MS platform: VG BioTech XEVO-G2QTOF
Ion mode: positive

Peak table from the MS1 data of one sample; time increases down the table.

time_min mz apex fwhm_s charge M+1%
0.07 145.921 1.8e2 2 - -
0.07 139.958 1.8e2 3 - -
0.07 142.967 1.6e2 3 - -
0.07 154.968 1.0e2 8 - -
0.09 159.967 3.3e2 4 - -
0.09 117.936 2.2e2 2 - -
0.09 182.966 1.5e2 3 - -
0.09 145.957 1.1e2 4 - -
0.10 145.932 1.3e2 3 - -
0.11 107.954 1.7e2 2 - -
0.11 117.934 1.5e2 4 - -
0.11 163.938 2.2e2 2 - -
0.11 182.981 1.9e2 2 - -
0.12 186.981 1.2e2 3 - -
0.13 107.950 1.8e2 3 - -
0.13 140.994 1.3e2 2 - -
0.14 142.962 1.1e2 3 - -
0.15 187.957 1.2e2 4 - -
0.15 184.991 2.4e2 4 - -
0.16 136.951 1.4e2 3 - -
0.20 149.928 2.1e2 3 - -
0.20 117.936 1.5e2 6 - -
0.21 107.952 1.6e2 4 - -
0.21 145.957 1.1e2 5 1 17
0.21 143.955 2.8e2 4 - -
0.22 143.964 1.6e2 2 - -
0.22 158.003 1.5e2 2 - -
0.22 182.958 1.6e2 2 - -
0.23 163.938 2.0e2 9 - -
0.24 147.931 1.7e2 1 - -
0.24 117.933 1.2e2 2 - -
0.24 143.958 2.3e2 2 - -
0.24 184.961 1.1e2 4 - -
0.25 145.925 1.6e2 4 - -
0.25 139.961 1.9e2 1 - -
0.26 107.951 1.2e2 2 - -
0.27 96.961 1.3e2 3 - -
0.27 171.996 1.1e2 4 - -
0.27 117.929 1.3e2 2 - -
0.28 184.985 1.8e2 12 - -
0.28 171.149 1.1e2 2 - -
0.29 163.946 1.1e2 3 - -
0.29 164.942 1.2e2 2 - -
0.30 143.963 2.4e2 2 - -
0.30 117.932 1.6e2 2 - -
0.30 182.988 3.4e2 7 - -
0.30 161.970 1.2e2 6 - -
0.31 118.945 1.4e2 4 - -
0.31 149.929 1.4e2 5 - -
0.32 142.959 1.6e2 4 - -
0.35 156.964 1.9e2 4 - -
0.35 96.961 1.4e2 4 - -
0.35 107.947 1.9e2 5 - -
0.35 182.959 1.5e2 3 - -
0.35 139.967 1.1e2 2 - -
0.36 143.956 2.0e2 4 - -
0.36 145.933 1.2e2 5 - -
0.37 163.942 1.8e2 10 - -
0.37 142.964 1.3e2 1 - -
0.38 139.959 1.5e2 2 - -
0.40 153.125 1.1e2 6 - -
0.40 145.952 1.0e2 2 - -
0.40 139.963 2.1e2 2 - -
0.40 140.997 1.3e2 2 - -
0.41 135.940 2.3e2 5 - -
0.41 147.933 2.1e2 2 - -
0.41 163.936 1.8e2 4 - -
0.41 182.982 3.3e2 9 - -
0.42 156.969 1.2e2 5 - -
0.43 145.926 1.8e2 2 - -
0.43 97.968 1.5e2 2 - -
0.43 159.969 1.7e2 3 - -
0.44 184.987 1.8e2 8 - -
0.44 171.995 1.3e2 3 - -
0.45 156.962 1.1e2 5 - -
0.45 186.948 1.5e2 4 - -
0.46 149.931 1.6e2 2 - -
0.46 142.958 1.6e2 2 - -
0.46 186.983 1.3e2 6 - -
0.47 139.962 1.5e2 4 - -
0.47 128.971 1.0e2 3 - -
0.50 107.951 1.5e2 4 - -
0.51 118.941 2.3e2 5 - -
0.51 136.949 1.3e2 4 - -
0.51 169.979 1.2e2 3 - -
0.51 145.934 1.1e2 3 - -
0.52 117.934 2.2e2 12 - -
0.53 149.933 1.7e2 2 - -
0.54 154.965 1.7e2 3 - -
0.54 117.937 1.5e2 3 - -
0.54 139.965 1.3e2 5 - -
0.55 143.959 2.5e2 6 - -
0.55 142.960 1.8e2 3 - -
0.56 159.968 3.0e2 2 - -
0.56 169.977 1.3e2 7 - -
0.59 118.938 1.6e2 3 - -
0.60 156.965 2.2e2 2 - -
0.60 139.962 1.9e2 2 - -
0.60 143.956 1.3e2 2 - -
0.60 131.964 1.1e2 2 - -
0.62 113.964 2.3e2 2 - -
0.62 112.954 1.1e2 6 - -
0.62 159.964 2.2e2 3 - -
0.62 171.994 1.7e2 7 - -
0.63 139.966 1.4e2 4 - -
0.63 142.960 1.8e2 4 - -
0.63 147.929 1.6e2 4 - -
0.66 117.935 1.2e2 3 - -
0.66 163.941 3.0e2 3 - -
0.66 145.929 1.7e2 5 - -
0.67 184.984 1.7e2 5 - -
0.67 107.950 1.4e2 6 - -
0.68 182.983 2.0e2 3 - -
0.68 117.932 1.8e2 2 - -
0.68 131.931 1.1e2 2 - -
0.68 143.959 3.0e2 5 - -
0.69 159.965 1.6e2 2 - -
0.69 139.962 1.5e2 3 - -
0.69 97.968 1.4e2 5 - -
0.72 68.983 3.5e2 5 - -
0.72 82.012 1.8e2 6 - -
0.72 83.534 1.3e2 5 - -
0.74 95.044 1.1e2 3 - -
0.86 106.050 2.1e2 8 - -
0.88 87.043 1.9e2 4 - -
0.89 243.027 2.7e2 5 - -
0.89 81.034 1.9e2 5 - -
0.93 462.177 2.4e2 5 - -
0.95 271.085 3.3e2 7 - -
0.95 161.045 3.0e2 5 - -
0.95 432.172 3.0e2 4 - -
0.95 205.120 2.9e2 3 - -
0.95 95.049 2.7e2 5 - -
0.95 448.163 2.4e2 3 - -
0.95 185.128 2.2e2 5 - -
0.95 276.996 2.1e2 8 - -
0.95 186.076 1.9e2 8 - -
0.95 117.055 1.7e2 6 - -
0.95 259.082 1.7e2 6 - -
0.95 502.215 1.6e2 6 - -
0.95 112.999 1.1e2 7 - -
0.96 414.052 3.4e2 9 - -
0.96 384.076 2.9e2 6 - -
0.96 348.067 2.9e2 4 - -
0.96 541.649 2.6e2 5 - -
0.96 264.022 2.2e2 5 - -
0.96 646.261 2.2e2 3 - -
0.96 168.986 2.2e2 12 - -
0.96 348.079 2.2e2 4 - -
0.96 152.056 2.0e2 5 - -
0.96 805.174 1.8e2 3 - -
0.96 365.105 1.3e2 8 - -
0.98 140.996 2.4e2 4 - -
0.98 241.155 2.1e2 3 - -
0.98 162.021 2.1e2 4 - -
0.98 148.097 1.3e2 7 - -
0.98 168.992 1.3e2 8 - -
1.00 332.565 3.2e2 8 - -
1.00 613.163 1.8e2 4 - -
1.00 133.048 1.7e2 8 - -
1.00 171.023 1.1e2 8 - -
1.01 174.885 2.0e2 5 - -
1.01 605.000 1.2e2 6 - -
1.01 630.940 1.1e2 5 - -
1.02 324.012 2.2e2 7 - -
1.02 136.061 1.7e2 8 - -
1.02 442.963 1.7e2 4 - -
1.02 203.053 1.6e2 11 - -
1.02 150.980 1.5e2 8 - -
1.02 342.144 1.1e2 5 - -
1.03 204.087 3.0e2 11 - -
1.03 130.124 3.0e2 4 - -
1.03 172.981 1.4e2 5 - -
1.03 233.978 1.3e2 4 - -
1.03 486.029 1.3e2 6 - -
1.06 368.005 2.9e2 7 - -
1.06 219.966 1.9e2 4 - -
1.06 171.029 1.8e2 8 - -
1.06 620.985 1.1e2 4 - -
1.06 350.000 1.1e2 5 - -
1.06 111.007 1.1e2 5 - -
1.06 229.976 2.9e2 4 - -
1.06 141.962 1.9e2 6 - -
1.06 349.989 1.3e2 4 - -
1.07 495.004 1.6e2 6 - -
1.07 233.944 1.3e2 4 - -
1.07 619.988 1.2e2 5 - -
1.07 190.104 1.0e2 3 - -
1.08 275.976 1.9e2 5 - -
1.08 130.965 1.4e2 6 - -
1.08 216.970 1.2e2 4 - -
1.09 286.919 3.3e2 6 - -
1.09 186.999 3.1e2 5 - -
1.09 203.958 1.4e2 3 - -
1.09 172.061 1.3e2 10 - -
1.10 286.913 2.4e2 4 - -
1.10 247.961 1.3e2 5 - -
1.11 231.965 2.5e2 3 - -
1.11 130.968 1.6e2 4 - -
1.11 174.078 1.4e2 3 - -
